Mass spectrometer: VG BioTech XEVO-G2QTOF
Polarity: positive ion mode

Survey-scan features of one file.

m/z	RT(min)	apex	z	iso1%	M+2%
176.087	0.86	4.8e2	-	-	-
176.093	0.86	7.1e2	-	-	-
149.065	0.86	4.6e2	-	-	-
171.017	0.86	4.4e2	-	-	-
214.844	0.86	9.5e2	-	-	-
335.860	0.86	7.9e2	-	-	-
168.006	0.86	5.5e2	-	-	-
263.929	0.86	5.3e2	-	-	-
432.923	0.86	4.4e2	-	-	-
249.911	0.86	4.2e2	-	-	-
337.868	0.86	4.0e2	-	-	-
211.957	0.86	3.5e2	-	-	-
116.034	0.86	6.7e2	-	-	-
393.983	0.86	6.2e2	-	-	-
88.041	0.86	5.2e2	-	-	-
337.856	0.86	4.7e2	-	-	-
106.050	0.86	5.0e2	-	-	-
394.974	0.86	4.8e2	-	-	-
88.038	0.87	4.5e2	-	-	-
74.023	0.87	4.4e2	-	-	-
225.967	0.87	4.3e2	-	-	-
382.080	0.87	4.3e2	-	-	-
399.136	0.87	3.8e2	-	-	-
348.777	0.87	5.2e2	-	-	-
336.953	0.87	3.5e2	-	-	-
133.060	0.87	5.4e2	-	-	-
394.983	0.87	4.8e2	-	-	-
397.867	0.87	4.8e2	-	-	-
101.071	0.87	4.2e2	-	-	-
184.072	0.87	8.0e2	-	-	-
222.029	0.87	3.4e2	-	-	-
298.995	0.87	5.3e2	-	-	-
214.840	0.87	5.2e2	-	-	-
383.081	0.87	3.8e2	-	-	-
286.138	0.87	3.5e2	-	-	-
116.038	0.88	5.5e2	-	-	-
399.144	0.88	4.0e2	-	-	-
181.072	0.88	3.5e2	-	-	-
133.063	0.88	3.6e2	-	-	-
322.972	0.88	6.0e2	-	-	-
132.113	0.88	3.9e2	-	-	-
285.014	0.88	5.8e2	-	-	-
109.029	0.88	5.0e2	-	-	-
173.021	0.88	3.8e2	-	-	-
115.087	0.89	6.4e2	-	-	-
186.014	0.89	5.8e2	-	-	-
139.918	0.89	3.5e2	-	-	-
247.059	0.89	9.0e2	-	-	-
298.993	0.89	3.5e2	-	-	-
357.249	0.89	4.9e2	-	-	-
176.890	0.89	3.5e2	-	-	-
130.966	0.90	4.4e2	-	-	-
176.102	0.91	5.2e2	-	-	-
158.960	0.91	6.4e2	-	-	-
128.951	0.91	4.7e2	-	-	-
202.951	0.92	5.5e2	-	-	-
158.962	0.92	6.7e2	-	-	-
117.074	0.92	3.8e2	-	-	-
353.084	0.92	6.1e2	-	-	-
517.006	0.92	8.4e2	-	-	-
231.027	0.93	4.9e2	-	-	-
97.028	0.93	6.7e2	-	-	-
246.063	0.93	5.5e2	-	-	-
225.013	0.93	4.7e2	-	-	-
335.072	0.93	4.7e2	-	-	-
233.981	0.93	3.6e2	-	-	-
455.106	0.93	4.6e2	-	-	-
397.032	0.93	3.7e2	-	-	-
836.137	0.93	4.4e2	-	-	-
276.115	0.93	5.7e2	-	-	-
837.116	0.94	5.9e2	-	-	-
525.159	0.94	3.5e2	-	-	-
120.065	0.94	3.4e2	-	-	-
723.198	0.94	9.1e2	-	-	-
143.034	0.94	3.8e2	-	-	-
246.053	0.94	3.8e2	-	-	-
414.046	0.94	9.4e2	1	21	-
95.049	0.94	6.0e2	-	-	-
486.030	0.94	3.5e2	-	-	-
294.002	0.94	6.7e2	-	-	-
70.066	0.94	3.7e2	-	-	-
106.050	0.94	3.7e2	-	-	-
525.169	0.94	7.7e2	-	-	-
256.084	0.94	4.7e2	-	-	-
251.141	0.95	3.7e2	-	-	-
505.181	0.95	3.7e2	-	-	-
289.054	0.95	3.6e2	-	-	-
279.047	0.95	9.2e2	-	-	-
157.013	0.95	8.5e2	-	-	-
187.114	0.95	7.0e2	-	-	-
286.093	0.95	3.7e2	-	-	-
131.037	0.95	3.6e2	-	-	-
289.093	0.95	9.5e2	-	-	-
441.102	0.95	9.2e2	-	-	-
225.015	0.95	7.1e2	-	-	-
836.117	0.95	6.7e2	-	-	-
228.049	0.95	4.0e2	-	-	-
173.097	0.95	3.8e2	-	-	-
414.041	0.95	8.6e2	-	-	-
225.017	0.95	6.1e2	-	-	-
